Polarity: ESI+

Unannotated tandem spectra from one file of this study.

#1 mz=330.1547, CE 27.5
57.034 Th / 5
61.029 Th / 3
69.034 Th / 9
73.029 Th / 2
85.029 Th / 3
91.055 Th / 3
98.985 Th / 85
99.044 Th / 3
100.989 Th / 2
107.049 Th / 3
116.995 Th / 2
118.065 Th / 2
133.050 Th / 2
146.060 Th / 13
164.071 Th / 5
174.992 Th / 5
176.989 Th / 6
178.086 Th / 28
196.097 Th / 47
197.101 Th / 2
330.155 Th / 100

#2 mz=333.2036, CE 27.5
69.448 Th / 1
153.802 Th / 1
263.126 Th / 1
333.203 Th / 100

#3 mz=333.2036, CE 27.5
69.701 Th / 1
251.128 Th / 1
333.203 Th / 100

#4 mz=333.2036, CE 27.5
69.785 Th / 1
194.010 Th / 1
195.099 Th / 1
333.203 Th / 100

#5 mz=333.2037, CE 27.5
72.045 Th / 1
82.947 Th / 1
98.985 Th / 1
165.128 Th / 1
228.809 Th / 1
333.203 Th / 100

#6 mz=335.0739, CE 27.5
50.050 Th / 3
179.904 Th / 3
231.230 Th / 3
335.073 Th / 100

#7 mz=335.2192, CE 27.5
82.888 Th / 1
251.124 Th / 1
335.219 Th / 100

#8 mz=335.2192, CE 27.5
70.519 Th / 1
225.777 Th / 1
317.210 Th / 1
335.219 Th / 100

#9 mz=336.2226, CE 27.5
69.674 Th / 1
93.070 Th / 1
318.212 Th / 1
336.223 Th / 100

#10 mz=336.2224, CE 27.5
57.034 Th / 1
62.061 Th / 2
67.055 Th / 2
72.947 Th / 1
79.055 Th / 2
81.034 Th / 1
81.070 Th / 2
83.050 Th / 1
93.070 Th / 1
95.086 Th / 1
105.070 Th / 1
107.086 Th / 1
123.082 Th / 1
149.097 Th / 1
155.173 Th / 1
196.104 Th / 1
196.134 Th / 2
214.144 Th / 2
265.920 Th / 1
318.243 Th / 1
336.222 Th / 100

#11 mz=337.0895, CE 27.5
60.933 Th / 1
152.150 Th / 1
160.200 Th / 1
261.792 Th / 1
319.958 Th / 2
337.089 Th / 100

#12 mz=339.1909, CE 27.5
55.055 Th / 1
67.055 Th / 1
69.071 Th / 1
81.071 Th / 1
91.055 Th / 1
95.086 Th / 1
98.976 Th / 1
179.143 Th / 1
217.081 Th / 1
274.976 Th / 1
303.232 Th / 1
321.242 Th / 2
339.191 Th / 100
